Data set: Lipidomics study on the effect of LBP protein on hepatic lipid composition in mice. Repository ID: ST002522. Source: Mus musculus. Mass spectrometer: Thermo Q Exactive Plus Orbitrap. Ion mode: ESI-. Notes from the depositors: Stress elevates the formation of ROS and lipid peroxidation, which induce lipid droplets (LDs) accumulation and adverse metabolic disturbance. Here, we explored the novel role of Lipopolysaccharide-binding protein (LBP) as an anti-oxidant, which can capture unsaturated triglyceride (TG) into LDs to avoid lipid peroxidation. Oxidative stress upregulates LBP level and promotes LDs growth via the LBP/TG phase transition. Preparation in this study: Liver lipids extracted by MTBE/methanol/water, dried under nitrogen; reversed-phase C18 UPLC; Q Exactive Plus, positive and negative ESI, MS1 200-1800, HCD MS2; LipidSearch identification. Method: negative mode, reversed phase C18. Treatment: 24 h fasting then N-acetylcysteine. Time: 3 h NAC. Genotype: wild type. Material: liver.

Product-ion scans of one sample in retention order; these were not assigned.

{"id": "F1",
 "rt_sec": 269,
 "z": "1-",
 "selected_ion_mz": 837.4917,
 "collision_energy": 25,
 "masses": [144.9053,170.7942,174.9557,212.9189,230.9258,283.2647,307.9037,397.2462,553.2181,763.4485,777.8107,837.4810],
 "heights": [12,12,18,17,12,74,13,13,42,21,14,100]}

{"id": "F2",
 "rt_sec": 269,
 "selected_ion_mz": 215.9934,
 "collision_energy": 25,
 "masses": [144.0083,157.8618,215.9929],
 "heights": [2,1,100]}

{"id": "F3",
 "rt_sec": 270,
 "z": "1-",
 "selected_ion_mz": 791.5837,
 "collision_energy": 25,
 "masses": [283.2640,284.2675,723.5964,791.5841],
 "heights": [100,5,81,3]}

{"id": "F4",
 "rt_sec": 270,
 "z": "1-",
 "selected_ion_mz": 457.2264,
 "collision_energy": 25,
 "masses": [99.9246,100.9325,115.9197,116.9276,172.9540,174.9554,283.2640,409.2045,425.1386,457.2263],
 "heights": [4,8,100,6,14,2,2,3,11,17]}

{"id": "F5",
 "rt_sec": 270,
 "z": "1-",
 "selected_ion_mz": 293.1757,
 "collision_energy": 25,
 "masses": [193.1591,220.1465,221.1543,236.1050,249.1853,293.1781],
 "heights": [5,15,68,100,4,74]}

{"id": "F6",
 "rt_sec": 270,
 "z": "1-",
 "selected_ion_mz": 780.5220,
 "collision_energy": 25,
 "masses": [99.9248,115.9198,116.9278,157.9671,211.9783,229.0087,229.0327,257.0993,283.2639,301.2311,380.9189,383.1900,386.2133,412.2313,424.2287,440.2236,442.2399,466.2384,496.2513,707.4923,722.5978,780.5217],
 "heights": [12,1,3,6,1,3,1,2,30,2,1,3,4,2,4,4,4,3,3,18,2,100]}

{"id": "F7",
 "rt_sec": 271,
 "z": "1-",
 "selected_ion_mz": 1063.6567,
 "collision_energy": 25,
 "masses": [110.9364,112.9848,116.0390,117.0354,246.2545,259.1180,283.2651,301.2261,383.2990,387.2262,406.2098,441.9865,723.5966,783.1314],
 "heights": [8,16,18,100,7,33,23,47,20,7,8,7,9,10]}

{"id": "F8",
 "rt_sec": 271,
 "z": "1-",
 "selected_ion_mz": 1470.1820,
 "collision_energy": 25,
 "masses": [283.2641,284.2676,722.6010,723.5966,724.6001],
 "heights": [100,7,7,71,7]}

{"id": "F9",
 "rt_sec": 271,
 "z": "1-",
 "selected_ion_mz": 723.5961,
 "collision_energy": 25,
 "masses": [283.2641,284.2673,723.5963],
 "heights": [100,5,39]}

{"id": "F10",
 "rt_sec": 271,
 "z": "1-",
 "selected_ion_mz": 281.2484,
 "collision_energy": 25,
 "masses": [281.1751,281.2484,281.3216],
 "heights": [1,100,1]}

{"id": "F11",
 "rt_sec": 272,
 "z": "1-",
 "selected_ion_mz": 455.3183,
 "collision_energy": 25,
 "masses": [76.9770,110.9343,113.9252,115.9195,170.9380,174.9551,283.2641,423.1384,455.3188],
 "heights": [2,2,18,6,4,4,54,17,100]}

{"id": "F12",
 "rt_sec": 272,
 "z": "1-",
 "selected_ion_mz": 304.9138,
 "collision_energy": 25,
 "masses": [146.9602,174.9553,304.9141],
 "heights": [14,100,3]}

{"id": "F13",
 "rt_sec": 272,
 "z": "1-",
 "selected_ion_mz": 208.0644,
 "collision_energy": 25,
 "masses": [107.9237,208.0643],
 "heights": [1,100]}

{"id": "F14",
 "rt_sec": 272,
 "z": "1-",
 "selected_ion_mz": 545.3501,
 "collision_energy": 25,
 "masses": [85.0282,93.9656,113.0236,144.8979,169.0310,187.0421,201.0582,222.1938,283.2642,301.2022,301.2357,425.3115,455.3201,485.3314,545.3514],
 "heights": [4,4,17,5,6,6,7,4,38,4,10,20,22,27,100]}

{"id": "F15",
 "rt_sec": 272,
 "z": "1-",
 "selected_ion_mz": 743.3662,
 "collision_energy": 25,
 "masses": [110.9412,159.0840,162.0997,283.2633,301.2010,301.2385,451.2119],
 "heights": [5,100,5,8,10,10,5]}

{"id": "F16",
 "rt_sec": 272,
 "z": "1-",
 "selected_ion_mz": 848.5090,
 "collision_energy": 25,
 "masses": [88.9521,99.9250,283.2638,376.9609,551.5452,591.4291,657.7030,707.4905,780.5220],
 "heights": [3,5,10,4,3,4,4,10,100]}

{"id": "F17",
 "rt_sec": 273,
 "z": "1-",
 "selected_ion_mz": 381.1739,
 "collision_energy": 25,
 "masses": [99.9248,100.9326,115.9197,116.9275,117.9355,337.1834,351.1624,369.1729,377.1436,381.1738],
 "heights": [7,2,6,21,1,2,2,3,1,100]}

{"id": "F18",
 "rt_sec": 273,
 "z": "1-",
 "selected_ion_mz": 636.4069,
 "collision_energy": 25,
 "masses": [95.9811,112.9848,116.9274,133.0863,144.9142,283.2604,301.2130,355.1578,381.1751],
 "heights": [12,14,19,12,11,14,37,100,76]}

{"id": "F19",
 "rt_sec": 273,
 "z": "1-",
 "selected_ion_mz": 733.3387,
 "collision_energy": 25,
 "masses": [81.1755,98.2674,103.5873,124.5197,301.2055,318.4541,709.3337],
 "heights": [46,55,67,52,100,58,56]}

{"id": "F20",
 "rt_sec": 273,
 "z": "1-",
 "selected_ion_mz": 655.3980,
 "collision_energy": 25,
 "masses": [87.9830,90.1187,277.1226,301.1973,301.2391,354.8617,437.2587,439.4948,557.8506],
 "heights": [33,29,35,50,100,31,38,34,37]}

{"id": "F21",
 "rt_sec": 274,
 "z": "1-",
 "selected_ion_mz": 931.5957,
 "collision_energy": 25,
 "masses": [110.9479,144.9124,176.0009,210.1931,345.3752,378.0536,396.4679,440.2275,913.5833,931.6021],
 "heights": [20,15,13,14,14,18,16,15,100,76]}

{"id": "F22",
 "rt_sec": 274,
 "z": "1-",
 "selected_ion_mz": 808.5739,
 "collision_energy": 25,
 "masses": [81.9760,283.2640,284.2677,368.2427,723.5965,723.7338,808.5744],
 "heights": [2,100,6,5,53,3,68]}

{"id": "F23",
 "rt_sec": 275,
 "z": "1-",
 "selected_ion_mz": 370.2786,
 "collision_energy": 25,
 "masses": [85.9839,108.0474,129.1008,188.1341,196.8824,213.2189,225.0991,233.2466,301.2160],
 "heights": [27,33,33,36,38,30,34,35,100]}

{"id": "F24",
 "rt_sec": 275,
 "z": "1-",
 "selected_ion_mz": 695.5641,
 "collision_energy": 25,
 "masses": [77.8990,110.9324,185.8465,255.2326,283.2637,301.2071,547.0591,695.5682],
 "heights": [7,8,7,100,99,21,10,59]}

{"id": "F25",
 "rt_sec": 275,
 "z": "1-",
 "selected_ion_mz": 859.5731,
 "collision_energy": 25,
 "masses": [112.9845,153.0330,168.0431,168.0609,176.9666,188.9471,237.7585,262.0174,283.2641,304.8712,447.1954,723.5982,765.5958,799.5181,799.6689],
 "heights": [20,7,13,9,7,7,8,7,28,7,19,23,8,12,100]}

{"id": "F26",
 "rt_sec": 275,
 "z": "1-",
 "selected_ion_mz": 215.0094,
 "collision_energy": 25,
 "masses": [215.0092,215.0585,215.1275],
 "heights": [100,1,1]}

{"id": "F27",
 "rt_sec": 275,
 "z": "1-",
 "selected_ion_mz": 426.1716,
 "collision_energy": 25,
 "masses": [91.8645,99.9247,100.9322,115.9197,116.9273,144.9097,144.9223,201.1470,263.7141,301.2203,307.1476,381.1744],
 "heights": [4,74,5,67,10,5,32,4,3,10,4,100]}

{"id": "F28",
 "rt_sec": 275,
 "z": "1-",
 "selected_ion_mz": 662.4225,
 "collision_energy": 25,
 "masses": [116.9275,301.2188,381.1736],
 "heights": [8,2,100]}

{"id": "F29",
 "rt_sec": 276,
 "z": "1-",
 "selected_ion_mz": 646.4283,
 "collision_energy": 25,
 "masses": [93.0252,99.9245,281.2479,364.1716,646.4269],
 "heights": [4,8,6,61,100]}

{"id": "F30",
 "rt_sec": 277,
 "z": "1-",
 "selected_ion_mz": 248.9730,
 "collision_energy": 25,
 "masses": [112.9846,180.9115,248.9729],
 "heights": [9,1,100]}

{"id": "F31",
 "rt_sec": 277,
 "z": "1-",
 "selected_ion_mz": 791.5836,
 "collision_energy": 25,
 "masses": [283.2640,283.3005,284.2690,723.5964,791.5753],
 "heights": [100,2,4,86,3]}

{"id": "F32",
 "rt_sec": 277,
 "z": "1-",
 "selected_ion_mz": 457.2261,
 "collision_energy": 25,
 "masses": [99.9250,100.9325,115.9197,116.9270,172.9540,174.9557,283.2636,301.2261,409.2060,425.1401,457.2253],
 "heights": [8,6,100,8,18,5,10,4,2,12,17]}

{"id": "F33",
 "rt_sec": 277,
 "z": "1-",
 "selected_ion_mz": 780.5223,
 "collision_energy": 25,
 "masses": [75.9701,99.9244,106.9842,115.9197,121.1280,122.8542,157.9657,158.9741,228.0482,283.2648,301.2220,325.2734,550.8400,707.4911,780.5209],
 "heights": [8,15,8,17,9,7,10,14,17,37,12,7,10,16,100]}

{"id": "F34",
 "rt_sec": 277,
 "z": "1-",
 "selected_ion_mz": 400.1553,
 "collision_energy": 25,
 "masses": [99.9249,112.8899,115.9196,116.9280,118.8986,144.9231,225.0011,336.2732,355.1574,384.2181],
 "heights": [54,14,65,22,20,18,14,14,100,13]}

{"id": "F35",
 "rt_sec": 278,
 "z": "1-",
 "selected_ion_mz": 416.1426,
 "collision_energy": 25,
 "masses": [134.8933,231.9729,301.2057,301.2384,381.1757],
 "heights": [42,29,53,66,100]}

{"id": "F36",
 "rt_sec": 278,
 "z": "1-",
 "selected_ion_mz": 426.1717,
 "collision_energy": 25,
 "masses": [99.9246,115.9199,116.9195,116.9286,164.0705,350.9094,383.1750,416.7331],
 "heights": [82,37,50,49,42,48,100,42]}

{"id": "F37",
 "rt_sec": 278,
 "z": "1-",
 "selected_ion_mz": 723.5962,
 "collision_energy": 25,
 "masses": [283.2639,284.2672,723.5959],
 "heights": [100,5,42]}

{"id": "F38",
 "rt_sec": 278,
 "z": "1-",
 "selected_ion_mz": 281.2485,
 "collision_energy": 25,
 "masses": [281.1414,281.1756,281.2482,281.3421],
 "heights": [1,1,100,1]}

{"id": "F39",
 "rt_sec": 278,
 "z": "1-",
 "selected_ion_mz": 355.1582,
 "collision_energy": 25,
 "masses": [84.9620,99.9248,115.9198,116.9275,218.9838,283.8365,297.3707,311.1660,325.1468,343.1570,343.1992,355.1580],
 "heights": [1,6,6,24,1,1,1,2,2,4,1,100]}

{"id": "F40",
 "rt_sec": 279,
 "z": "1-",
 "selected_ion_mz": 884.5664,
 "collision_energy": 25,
 "masses": [84.0290,115.9838,191.7711,196.9302,255.2340,301.2100,361.2378,586.8949,824.5407],
 "heights": [13,16,16,17,33,38,43,19,100]}

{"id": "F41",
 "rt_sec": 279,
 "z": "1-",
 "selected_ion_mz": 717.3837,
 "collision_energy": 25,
 "masses": [115.9198,115.9549,158.9743,301.2180,616.4443],
 "heights": [100,14,87,49,19]}

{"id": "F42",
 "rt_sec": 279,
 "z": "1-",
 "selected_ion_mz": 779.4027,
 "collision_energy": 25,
 "masses": [75.0989,100.9328,115.9199,144.9043,158.9748,173.9051,346.8044,515.2021,579.5530],
 "heights": [28,28,100,25,71,24,23,29,23]}

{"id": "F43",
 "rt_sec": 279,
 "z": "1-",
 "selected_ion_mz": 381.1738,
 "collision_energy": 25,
 "masses": [99.9246,100.9323,115.9197,116.9275,117.9351,337.1837,351.1625,369.1733,377.1415,381.1736],
 "heights": [7,1,6,21,1,2,2,3,1,100]}

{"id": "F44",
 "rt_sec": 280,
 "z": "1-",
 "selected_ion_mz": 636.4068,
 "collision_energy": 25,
 "masses": [199.1723,226.8736,233.8570,301.2183,355.1567,373.4382,381.1721,471.0388],
 "heights": [50,100,41,92,50,42,96,52]}

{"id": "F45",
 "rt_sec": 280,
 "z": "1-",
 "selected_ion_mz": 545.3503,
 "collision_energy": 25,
 "masses": [113.0235,117.0351,187.0397,283.2307,283.2647,301.2281,309.3483,352.3264,425.3072,455.3203,485.3295,530.3051,545.3522],
 "heights": [25,18,13,9,42,15,10,10,21,20,32,11,100]}

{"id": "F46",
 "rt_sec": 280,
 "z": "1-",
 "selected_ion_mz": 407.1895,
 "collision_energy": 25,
 "masses": [99.9247,100.9325,115.9197,116.9275,139.0392,158.9271,289.1161,301.2090,345.1884,363.2005,389.1796,395.1891,403.1579,407.1891],
 "heights": [17,1,9,22,1,1,1,1,1,2,1,2,5,100]}

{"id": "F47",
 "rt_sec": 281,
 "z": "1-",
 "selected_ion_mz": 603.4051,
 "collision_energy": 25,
 "masses": [112.9840,113.0234,167.9172,257.3102,277.1222,297.2798,352.8241,356.3029,427.3555,493.8511,552.7274],
 "heights": [19,58,15,15,100,21,16,20,20,19,18]}

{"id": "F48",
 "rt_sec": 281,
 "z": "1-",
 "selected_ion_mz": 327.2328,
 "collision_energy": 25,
 "masses": [75.0071,146.9371,174.9553,190.9263,229.1943,281.2472,283.2427,301.2088,301.2429,327.2296],
 "heights": [11,17,10,10,17,21,61,13,11,100]}

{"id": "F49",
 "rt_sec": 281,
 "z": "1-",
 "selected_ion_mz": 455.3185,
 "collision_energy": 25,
 "masses": [89.1149,115.9197,174.9564,226.7555,283.2639,284.2655,301.2034,301.2340,423.1362,455.3189],
 "heights": [3,3,4,11,54,4,4,4,8,100]}

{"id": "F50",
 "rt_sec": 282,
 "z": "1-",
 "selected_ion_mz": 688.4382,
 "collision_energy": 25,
 "masses": [99.9245,116.9276,184.9468,381.1731,407.1900,588.0470],
 "heights": [7,13,6,100,63,6]}

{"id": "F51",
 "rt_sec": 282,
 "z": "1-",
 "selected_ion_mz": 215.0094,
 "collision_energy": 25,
 "masses": [214.9612,214.9703,215.0093,215.0482,215.0588,215.1276],
 "heights": [1,1,100,1,1,1]}

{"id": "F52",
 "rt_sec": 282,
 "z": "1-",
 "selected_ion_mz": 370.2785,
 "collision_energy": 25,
 "masses": [99.9249,268.7692,301.2192,324.7754,370.2760],
 "heights": [30,28,100,26,32]}

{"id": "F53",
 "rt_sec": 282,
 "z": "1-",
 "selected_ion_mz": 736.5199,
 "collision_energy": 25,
 "masses": [110.9386,184.1264,213.1145,229.2344,301.2078,629.0430,736.5198],
 "heights": [1,1,1,1,1,1,100]}

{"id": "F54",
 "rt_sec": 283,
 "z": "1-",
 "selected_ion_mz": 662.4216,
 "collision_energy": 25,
 "masses": [110.9449,115.9201,116.9274,199.1334,242.9394,301.2371,322.8858,326.9486,355.1568,371.0893,381.1738,403.4599,407.1886,431.1100,431.9601,473.4375,610.1991],
 "heights": [4,4,13,8,4,8,5,4,14,4,100,4,13,4,4,5,4]}

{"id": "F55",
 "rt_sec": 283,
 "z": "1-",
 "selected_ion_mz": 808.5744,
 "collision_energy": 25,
 "masses": [227.7405,255.2328,283.2641,301.2162,409.2028,563.1672,723.5968,808.5684],
 "heights": [19,19,100,19,12,12,44,49]}

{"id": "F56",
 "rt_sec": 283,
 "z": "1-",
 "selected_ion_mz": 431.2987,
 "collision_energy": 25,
 "masses": [108.0319,110.9427,116.9279,143.1791,158.9780,223.0148,226.9651,301.2058,301.2399,309.3382,399.1248],
 "heights": [63,64,67,63,82,85,59,100,93,69,99]}

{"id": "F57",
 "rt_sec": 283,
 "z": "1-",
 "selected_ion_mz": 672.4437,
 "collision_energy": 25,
 "masses": [99.9244,144.9075,158.9859,180.9713,301.2210,364.1691,390.1886,547.0221,672.4413],
 "heights": [13,8,6,7,19,36,27,8,100]}

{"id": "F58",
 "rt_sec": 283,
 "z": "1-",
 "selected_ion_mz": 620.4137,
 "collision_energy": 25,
 "masses": [99.9251,227.9313,277.9459,301.2217,338.1566,364.1707,568.2806,583.2190,620.4088],
 "heights": [11,16,8,12,30,26,7,8,100]}

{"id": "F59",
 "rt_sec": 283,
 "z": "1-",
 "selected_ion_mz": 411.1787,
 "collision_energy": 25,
 "masses": [99.9243,228.9245,316.0615,366.7090,385.1989],
 "heights": [25,21,17,21,100]}

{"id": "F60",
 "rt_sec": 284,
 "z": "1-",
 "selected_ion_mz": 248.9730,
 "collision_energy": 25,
 "masses": [112.9845,180.9117,248.9729],
 "heights": [8,1,100]}

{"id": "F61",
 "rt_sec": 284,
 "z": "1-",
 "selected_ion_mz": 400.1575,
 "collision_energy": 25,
 "masses": [99.9248,115.0089,115.9193,116.9277,118.8985,131.9818,144.9221,262.7188,301.2175,355.1591,364.1711],
 "heights": [63,10,73,20,26,11,30,11,24,100,34]}

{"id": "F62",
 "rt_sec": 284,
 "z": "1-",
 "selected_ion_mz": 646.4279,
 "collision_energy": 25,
 "masses": [99.9245,301.2204,364.1710,390.1875,624.5927,646.4276],
 "heights": [7,15,31,8,5,100]}

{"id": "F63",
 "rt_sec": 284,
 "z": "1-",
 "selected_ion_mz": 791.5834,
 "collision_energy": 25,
 "masses": [77.0171,115.9205,158.9742,283.2639,290.1858,301.2208,723.5958],
 "heights": [5,6,8,100,6,8,92]}
